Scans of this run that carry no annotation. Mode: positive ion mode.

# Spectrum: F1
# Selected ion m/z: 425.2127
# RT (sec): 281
[98.9447, 87]
[112.9618, 44]
[130.9764, 321]
[148.9882, 223]
[167.0005, 155]
[167.0379, 67]
[185.0502, 225]
[186.0544, 64]
[213.0491, 185]
[214.0519, 57]
[248.1028, 96]
[266.1150, 999]
[267.1184, 316]
[280.1307, 59]
[294.1098, 51]
[393.9668, 51]

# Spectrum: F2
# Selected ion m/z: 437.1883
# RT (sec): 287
[130.9767, 143]
[187.0066, 65]
[211.1280, 74]
[321.1281, 60]
[377.1959, 50]
[437.1882, 999]

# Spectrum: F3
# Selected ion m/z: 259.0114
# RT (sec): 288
[98.9449, 76]
[112.9616, 68]
[118.9742, 50]
[130.9754, 999]
[136.0485, 43]
[148.9881, 729]
[166.9585, 101]
[167.0011, 310]
[184.9690, 106]
[185.0130, 46]
[223.0349, 61]

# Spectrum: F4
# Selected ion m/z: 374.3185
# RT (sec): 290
[130.9753, 167]
[148.9896, 72]
[167.0002, 60]
[223.0311, 63]
[255.2168, 999]
[256.2216, 223]

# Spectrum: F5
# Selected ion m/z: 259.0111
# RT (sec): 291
[98.9435, 138]
[112.9627, 159]
[118.9748, 56]
[130.9754, 999]
[148.9883, 836]
[155.0368, 55]
[161.9503, 59]
[166.9558, 107]
[167.0008, 244]
[184.9654, 58]
[211.0325, 62]
[223.0312, 58]

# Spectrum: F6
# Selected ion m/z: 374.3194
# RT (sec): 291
[130.9747, 101]
[148.9879, 81]
[166.9989, 42]
[255.2166, 999]
[256.2223, 168]

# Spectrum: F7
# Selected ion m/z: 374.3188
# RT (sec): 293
[112.9603, 43]
[130.9753, 295]
[148.9877, 199]
[166.9999, 143]
[184.9683, 41]
[255.2165, 999]
[256.2216, 159]

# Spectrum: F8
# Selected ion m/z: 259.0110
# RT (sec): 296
[100.9606, 47]
[112.9616, 118]
[130.9751, 999]
[148.9888, 621]
[155.0364, 77]
[166.9558, 116]
[167.0006, 241]
[184.9681, 87]

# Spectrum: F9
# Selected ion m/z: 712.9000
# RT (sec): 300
[86.0648, 491]
[129.0756, 401]
[159.0691, 173]
[176.0148, 288]
[187.1231, 154]
[199.1611, 181]
[201.1043, 483]
[229.1024, 320]
[231.0640, 999]
[247.0586, 296]
[258.0926, 232]
[284.1485, 189]
[286.1255, 294]
[302.1050, 366]
[318.0979, 171]
[399.1263, 191]
[417.1373, 376]
[433.1287, 224]

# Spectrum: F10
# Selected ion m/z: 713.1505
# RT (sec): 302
[86.0636, 361]
[129.0748, 253]
[176.0161, 317]
[189.0668, 189]
[199.1616, 149]
[201.1054, 491]
[219.0615, 203]
[229.1007, 190]
[231.0624, 999]
[247.0572, 300]
[258.0925, 179]
[284.1475, 228]
[286.1258, 201]
[302.1074, 401]
[385.2015, 165]
[417.1359, 476]
[418.1367, 154]
[530.2325, 161]

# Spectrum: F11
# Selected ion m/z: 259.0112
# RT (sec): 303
[98.9441, 122]
[100.9629, 72]
[112.9619, 81]
[130.9745, 999]
[136.0526, 70]
[148.9884, 969]
[154.0573, 55]
[155.0361, 65]
[166.9995, 160]
[183.0359, 81]
[184.9670, 118]
[229.0441, 55]

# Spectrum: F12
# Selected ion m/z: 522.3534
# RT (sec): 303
[86.0659, 64]
[124.9729, 134]
[130.9743, 111]
[148.9897, 43]
[184.0528, 999]
[185.0537, 115]
[223.0318, 48]

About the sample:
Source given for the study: Skin microbe isolates
Mass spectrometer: impact HD
Sample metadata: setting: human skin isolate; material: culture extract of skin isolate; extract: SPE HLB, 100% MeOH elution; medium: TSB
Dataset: Human Skin Microbiome Isolates
